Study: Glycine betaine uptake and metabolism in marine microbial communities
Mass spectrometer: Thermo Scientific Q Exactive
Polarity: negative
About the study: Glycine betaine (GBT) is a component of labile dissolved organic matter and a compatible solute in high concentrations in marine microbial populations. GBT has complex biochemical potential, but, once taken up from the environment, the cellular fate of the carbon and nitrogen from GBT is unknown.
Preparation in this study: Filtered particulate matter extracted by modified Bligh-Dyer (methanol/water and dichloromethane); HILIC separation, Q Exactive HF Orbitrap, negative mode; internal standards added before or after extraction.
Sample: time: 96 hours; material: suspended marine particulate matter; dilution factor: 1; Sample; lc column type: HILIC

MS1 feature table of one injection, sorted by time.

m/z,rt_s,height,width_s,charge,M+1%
110.0348,5,8.0e5,5,-,-
96.0079,5,6.8e5,7,-,-
343.9951,5,2.7e5,19,-,-
169.0510,5,2.1e5,5,-,-
183.0665,5,1.9e5,5,-,-
112.0029,5,1.8e5,4,-,-
73.0157,6,2.1e5,5,-,-
311.1691,7,8.0e5,4,-,-
187.0612,7,5.9e5,6,-,-
173.0817,7,5.9e5,6,-,-
325.1846,7,5.8e5,4,-,-
147.0292,7,5.8e5,4,-,-
117.0547,7,5.4e5,5,-,-
169.0864,7,4.9e5,5,-,-
181.0136,7,4.5e5,5,-,-
129.0183,7,4.4e5,10,-,-
63.9913,7,3.8e5,4,-,-
185.0817,7,3.7e5,7,-,-
99.0052,7,3.6e5,5,-,-
133.0133,7,2.9e5,6,-,-
227.2015,7,2.8e5,6,-,-
111.0440,7,2.7e5,6,-,-
203.0925,7,2.6e5,9,-,-
151.0393,7,2.5e5,3,-,-
95.9511,7,2.4e5,5,-,-
143.0344,7,2.4e5,7,-,-
155.0348,7,2.1e5,6,-,-
241.2174,7,2.0e5,4,-,-
281.2489,7,1.7e5,14,-,-
93.0442,7,1.7e5,5,-,-
139.0003,7,1.6e5,3,-,-
98.9638,7,1.6e5,10,-,-
122.0237,7,1.4e5,10,-,-
125.0234,7,8.8e4,6,-,-
187.0971,8,7.8e5,5,-,-
87.0076,8,6.1e5,10,-,-
87.0440,8,5.9e5,34,-,-
71.0126,8,5.8e5,7,-,-
146.9651,8,5.7e5,5,-,-
171.1384,8,5.2e5,6,-,-
138.9697,8,4.7e5,6,-,-
101.0233,8,4.7e5,5,-,-
244.9854,8,4.6e5,13,-,-
116.0342,8,3.9e5,6,-,-
114.0185,8,3.6e5,8,-,-
85.0283,8,3.3e5,14,-,-
100.0029,8,3.2e5,4,-,-
128.0343,8,3.1e5,4,-,-
99.0076,8,3.0e5,6,-,-
87.0188,8,2.7e5,5,-,-
127.0390,8,2.5e5,6,-,-
129.0911,8,2.3e5,12,-,-
226.9943,8,2.0e5,4,-,-
99.0440,8,1.6e5,8,-,-
223.0284,8,1.4e5,5,-,-
158.1260,8,1.1e5,5,-,-
344.9793,9,6.3e5,15,-,-
60.9823,9,6.2e5,7,-,-
280.9831,9,5.2e5,14,-,-
134.0351,9,4.2e5,5,-,-
74.0235,9,1.8e5,12,-,-
215.0559,9,8.6e4,5,-,-
244.9059,10,2.1e5,15,-,-
310.8779,10,1.5e5,12,-,-
144.9745,11,3.2e5,28,-,-
184.9673,11,2.3e5,12,-,-
118.9171,12,3.6e5,12,-,-
334.8964,12,3.5e5,21,-,-
284.8675,12,1.8e5,28,-,-
60.8696,13,7.1e5,7,-,-
184.0068,13,6.2e5,27,-,-
294.9037,13,5.9e5,16,-,-
244.8747,13,3.3e5,21,-,-
400.8682,13,2.9e5,23,-,-
268.9247,13,1.6e5,7,-,-
60.9735,13,1.5e5,6,-,-
206.9495,13,9.1e4,8,-,-
145.9826,14,3.2e5,22,-,-
214.0798,14,2.1e5,35,-,-
144.0069,14,1.6e5,22,-,-
124.0005,14,1.6e5,38,-,-
157.0150,15,6.4e5,406,-,-
100.0393,15,4.1e5,28,-,-
72.0079,15,3.9e5,37,-,-
60.9564,15,2.7e5,21,-,-
96.9686,15,2.3e5,5,-,-
244.0014,18,1.8e5,26,-,-
146.0238,18,1.3e5,17,-,-
336.3274,18,1.1e5,4,-,-
60.8696,19,7.1e5,7,-,-
141.0004,19,1.3e5,9,-,-
102.0548,19,9.8e4,12,-,-
228.0764,20,2.2e5,6,-,-
60.9785,20,2.1e5,21,-,-
123.0553,22,8.1e5,5,-,-
111.0553,22,8.0e5,6,-,-
134.0350,22,7.9e5,4,-,-
110.0348,22,7.8e5,6,-,-
163.0617,22,7.4e5,4,-,-
147.0667,22,7.2e5,10,-,-
